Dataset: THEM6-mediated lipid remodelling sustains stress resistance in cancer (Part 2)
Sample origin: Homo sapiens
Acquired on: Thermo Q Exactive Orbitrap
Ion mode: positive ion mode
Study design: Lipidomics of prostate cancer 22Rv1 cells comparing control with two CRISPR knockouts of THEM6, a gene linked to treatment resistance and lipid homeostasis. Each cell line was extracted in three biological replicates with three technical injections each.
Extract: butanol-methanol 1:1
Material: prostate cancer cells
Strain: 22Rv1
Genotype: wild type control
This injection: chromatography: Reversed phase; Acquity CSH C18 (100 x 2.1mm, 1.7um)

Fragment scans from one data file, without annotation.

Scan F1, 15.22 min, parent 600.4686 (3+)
**70-100%** 404.848
**30-70%** 415.254
**10-30%** 600.470	386.837	177.112	133.086
**0-10%** 284.888

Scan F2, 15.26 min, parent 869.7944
**70-100%** 869.792
**0-10%** 865.399	331.132	140.036

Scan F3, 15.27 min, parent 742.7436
**70-100%** 546.788	528.779
**30-70%** 510.767
**10-30%** 426.828
**0-10%** 506.797	436.050	408.821	292.834	289.232	191.944	152.837	108.867	59.910	59.050

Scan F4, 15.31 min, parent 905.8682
**70-100%** 593.788	567.282	503.446	329.233	310.758	297.972	204.153

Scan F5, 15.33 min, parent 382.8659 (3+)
**70-100%** 284.889
**30-70%** 266.878	164.930
**10-30%** 262.907
**0-10%** 364.855	346.845	244.896	142.948

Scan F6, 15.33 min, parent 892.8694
**70-100%** 298.510	195.864	131.666	101.114	91.733

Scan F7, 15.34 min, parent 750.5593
**70-100%** 88.112

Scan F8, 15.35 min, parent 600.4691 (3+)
**70-100%** 404.848
**30-70%** 415.254	386.837
**10-30%** 600.471	284.890	177.112	133.086
**0-10%** 1082.385	866.311	502.826

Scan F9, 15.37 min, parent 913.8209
**70-100%** 913.834
**10-30%** 703.002	629.547	436.871	286.831	241.835

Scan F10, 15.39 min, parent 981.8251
**70-100%** 981.833	766.904
**30-70%** 517.165	411.354	401.818	393.330	353.411	304.834	288.725	190.905	133.932

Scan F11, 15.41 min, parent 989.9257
**70-100%** 689.626
**30-70%** 690.642	688.626
**10-30%** 473.564	470.421	465.783	331.215	158.958

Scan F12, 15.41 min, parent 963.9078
**70-100%** 663.618
**30-70%** 690.632	689.632	580.526	579.521	578.524	551.495
**10-30%** 642.279	75.874

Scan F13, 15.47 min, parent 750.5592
**70-100%** 88.112
**0-10%** 91.375

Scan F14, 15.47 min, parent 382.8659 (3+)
**70-100%** 284.889
**30-70%** 266.878	164.930
**10-30%** 262.907
**0-10%** 382.867	364.854	346.844	244.895	142.948

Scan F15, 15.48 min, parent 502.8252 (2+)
**70-100%** 404.848	386.837
**30-70%** 284.889
**10-30%** 368.827	306.871	266.878	164.930	88.112
**0-10%** 288.861

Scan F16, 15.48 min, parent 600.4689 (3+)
**70-100%** 404.848
**30-70%** 415.254	386.837
**10-30%** 600.467	177.112	133.086
**0-10%** 284.889

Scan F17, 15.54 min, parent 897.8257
**70-100%** 897.822
**0-10%** 837.814	830.647	679.347	421.491	254.728	87.926

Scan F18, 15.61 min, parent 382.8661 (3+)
**70-100%** 284.889
**30-70%** 266.878	164.930
**10-30%** 262.907
**0-10%** 382.865	364.856	346.844	244.896	142.948

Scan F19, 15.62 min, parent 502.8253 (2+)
**70-100%** 404.847	386.837
**30-70%** 284.889
**10-30%** 368.826	306.871	266.878	164.930	88.112
**0-10%** 91.375

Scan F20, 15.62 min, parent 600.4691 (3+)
**70-100%** 404.847
**30-70%** 415.254	386.838
**10-30%** 133.086
**0-10%** 732.476	600.468	382.865	284.890	177.112

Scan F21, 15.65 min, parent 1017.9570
**70-100%** 886.546	718.670	717.665	346.824
**30-70%** 294.731	113.888

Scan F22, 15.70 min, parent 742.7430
**70-100%** 528.777
**30-70%** 546.789	510.766
**10-30%** 426.830
**0-10%** 492.752	384.988	93.104	68.031	59.049

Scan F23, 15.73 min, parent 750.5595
**70-100%** 88.112

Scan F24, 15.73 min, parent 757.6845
**70-100%** 757.686
**10-30%** 389.338	306.337	230.010	92.973	77.033

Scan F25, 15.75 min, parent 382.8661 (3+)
**70-100%** 284.889
**30-70%** 266.878	164.930
**10-30%** 262.907
**0-10%** 364.856	346.845	244.896	142.948

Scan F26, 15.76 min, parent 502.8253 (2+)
**70-100%** 404.848	386.837
**30-70%** 284.889
**10-30%** 368.826	306.872	266.878	164.930	88.112

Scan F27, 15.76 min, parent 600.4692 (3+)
**70-100%** 404.848
**30-70%** 415.253	386.837
**10-30%** 600.468	177.112	133.086
**0-10%** 1463.512	284.889

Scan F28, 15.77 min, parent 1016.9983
**70-100%** 88.112
**0-10%** 911.036	875.390	685.431	183.175	128.959	99.046

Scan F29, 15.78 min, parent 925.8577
**70-100%** 925.857
**0-10%** 854.573	766.678	336.989	301.097	243.126

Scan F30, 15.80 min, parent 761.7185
**70-100%** 367.337
**10-30%** 723.228	601.770	342.735	201.165	161.133	114.012	95.890	61.015

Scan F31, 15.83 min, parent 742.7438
**70-100%** 528.778
**30-70%** 546.791	510.771
**10-30%** 426.827
**0-10%** 659.596	541.274	505.284	492.760	448.811	385.436	221.852	183.977	125.989

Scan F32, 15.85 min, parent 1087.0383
**70-100%** 88.112
**0-10%** 704.613	541.838	395.661	175.141

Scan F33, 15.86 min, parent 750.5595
**70-100%** 88.112

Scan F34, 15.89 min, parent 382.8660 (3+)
**70-100%** 284.889
**30-70%** 266.878	164.930
**10-30%** 262.907
**0-10%** 364.855	244.896	142.948

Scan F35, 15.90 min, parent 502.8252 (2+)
**70-100%** 404.848	386.837
**30-70%** 284.889
**10-30%** 368.826	306.871	266.878	164.930	88.112

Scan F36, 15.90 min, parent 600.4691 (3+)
**70-100%** 404.848
**30-70%** 415.253	386.838
**10-30%** 600.471	177.112	133.086
**0-10%** 1170.692	284.888	164.930

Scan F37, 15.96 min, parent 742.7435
**70-100%** 546.788	528.778
**30-70%** 510.764
**10-30%** 426.828
**0-10%** 736.760	675.264	654.708	644.584	621.129	448.806	246.009	206.170	142.948	73.950

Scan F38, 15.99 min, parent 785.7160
**70-100%** 785.708
**10-30%** 723.642	466.446	466.376	410.342	246.830	108.903	59.049

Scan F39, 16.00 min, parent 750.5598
**70-100%** 88.112

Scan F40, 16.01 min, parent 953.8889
**70-100%** 953.888
**0-10%** 930.075	725.719	714.090	150.072	85.020

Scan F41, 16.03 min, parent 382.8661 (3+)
**70-100%** 284.889
**30-70%** 266.878	164.930
**10-30%** 262.907
**0-10%** 364.855	346.845	244.896	142.948

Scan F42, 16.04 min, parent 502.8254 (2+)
**70-100%** 404.848	386.837
**30-70%** 284.889
**10-30%** 368.827	306.869	266.878	164.930	88.112
**0-10%** 382.866	288.861	91.367

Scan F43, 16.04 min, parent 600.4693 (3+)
**70-100%** 404.848
**30-70%** 415.254	386.837
**10-30%** 600.470	177.112	133.086
**0-10%** 1145.772	1059.933	382.866	371.230	368.826	327.202	284.890	266.879	164.931

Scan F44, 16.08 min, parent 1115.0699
**70-100%** 88.112
**0-10%** 310.270	297.000	251.123	90.922	77.898

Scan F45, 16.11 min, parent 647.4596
**70-100%** 647.459
**10-30%** 441.291
**0-10%** 259.982	119.086	98.125	77.977	76.022

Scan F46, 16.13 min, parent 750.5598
**70-100%** 88.112

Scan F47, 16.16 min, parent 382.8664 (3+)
**70-100%** 284.889
**30-70%** 266.878	164.930
**10-30%** 262.907
**0-10%** 364.855	346.844	244.896	142.948

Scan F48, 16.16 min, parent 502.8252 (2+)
**70-100%** 404.848	386.837
**30-70%** 284.889
**10-30%** 368.827	306.871	266.878	164.930	88.112
**0-10%** 382.865

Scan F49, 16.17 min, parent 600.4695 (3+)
**70-100%** 404.848
**30-70%** 415.254
**10-30%** 600.471	386.837	177.112	133.086
**0-10%** 368.826	284.889

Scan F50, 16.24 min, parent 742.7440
**70-100%** 528.778
**30-70%** 546.789	510.765
**0-10%** 535.732	426.827	278.824	252.193	171.101	87.063	77.111	59.050

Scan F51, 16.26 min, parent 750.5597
**70-100%** 88.112

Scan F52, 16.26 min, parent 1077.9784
**70-100%** 1077.979
**10-30%** 950.621	719.062
**0-10%** 541.697	527.098	453.846	436.794	377.410	317.178	196.048

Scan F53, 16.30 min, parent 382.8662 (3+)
**70-100%** 284.889
**30-70%** 266.878	164.930
**10-30%** 262.907
**0-10%** 364.855	244.896	142.948

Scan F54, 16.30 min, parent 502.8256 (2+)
**70-100%** 386.837
**30-70%** 404.848	284.889
**10-30%** 368.827	266.879	164.930	88.112
**0-10%** 306.871

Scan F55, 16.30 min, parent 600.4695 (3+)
**70-100%** 404.848
**30-70%** 415.254	386.836
**10-30%** 177.112	133.086
**0-10%** 1793.109	600.473	284.888

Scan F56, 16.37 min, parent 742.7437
**70-100%** 528.779
**30-70%** 546.788	510.768
**0-10%** 448.813	426.831	323.344	308.912	303.943	298.150	59.050

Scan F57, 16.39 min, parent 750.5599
**70-100%** 88.112

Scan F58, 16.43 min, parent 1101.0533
**70-100%** 801.764
**30-70%** 827.781	799.749	605.547	577.519
**10-30%** 600.918	476.580	466.932	367.029	171.107	91.097

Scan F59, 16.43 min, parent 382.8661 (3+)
**70-100%** 284.889
**30-70%** 266.878	164.930
**10-30%** 262.907
**0-10%** 364.855	346.844	244.896	142.948

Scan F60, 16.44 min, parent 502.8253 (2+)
**70-100%** 404.848	386.837
**30-70%** 284.889
**10-30%** 368.826	306.871	266.878	164.930	88.112

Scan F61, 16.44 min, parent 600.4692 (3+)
**70-100%** 404.848
**30-70%** 415.253
**10-30%** 600.470	386.838	177.112	133.086
**0-10%** 1647.442	284.889	266.879

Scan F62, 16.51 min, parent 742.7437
**70-100%** 528.779
**30-70%** 546.789	510.770
**0-10%** 592.803	545.632	426.831	341.677

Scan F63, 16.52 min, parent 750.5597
**70-100%** 88.112
**0-10%** 91.375

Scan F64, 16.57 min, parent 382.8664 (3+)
**70-100%** 284.889
**30-70%** 266.878	164.930
**10-30%** 262.907
**0-10%** 382.866	364.855	346.845	244.896	142.948

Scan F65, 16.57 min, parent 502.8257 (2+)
**70-100%** 404.848	386.837
**30-70%** 284.889
**10-30%** 368.826	306.870	266.878	164.930	88.112

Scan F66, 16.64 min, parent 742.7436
**70-100%** 528.777
**30-70%** 546.787	510.769
**0-10%** 506.798	426.827	81.941	57.027

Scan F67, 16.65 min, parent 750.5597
**70-100%** 88.112

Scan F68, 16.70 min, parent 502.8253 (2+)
**70-100%** 404.847	386.837
**30-70%** 284.889	88.112
**10-30%** 368.826	306.871	266.878	164.930

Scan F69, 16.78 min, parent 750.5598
**70-100%** 88.112

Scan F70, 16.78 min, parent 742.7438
**70-100%** 528.777
**30-70%** 546.790	510.769
**10-30%** 426.832
**0-10%** 672.084	448.809	443.845	292.313	289.331	141.877	109.115

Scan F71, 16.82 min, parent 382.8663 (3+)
**70-100%** 284.889
**30-70%** 266.878	164.930
**10-30%** 262.907
**0-10%** 364.854	346.844	244.896	142.948

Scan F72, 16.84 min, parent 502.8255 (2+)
**70-100%** 404.847	386.837
**30-70%** 284.889
**10-30%** 368.826	306.871	266.878	164.930	88.112
**0-10%** 364.855

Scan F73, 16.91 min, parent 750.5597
**70-100%** 88.112

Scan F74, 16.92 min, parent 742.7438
**70-100%** 546.790	528.777
**30-70%** 510.764
**10-30%** 426.831
**0-10%** 270.154	260.213	234.968	59.050
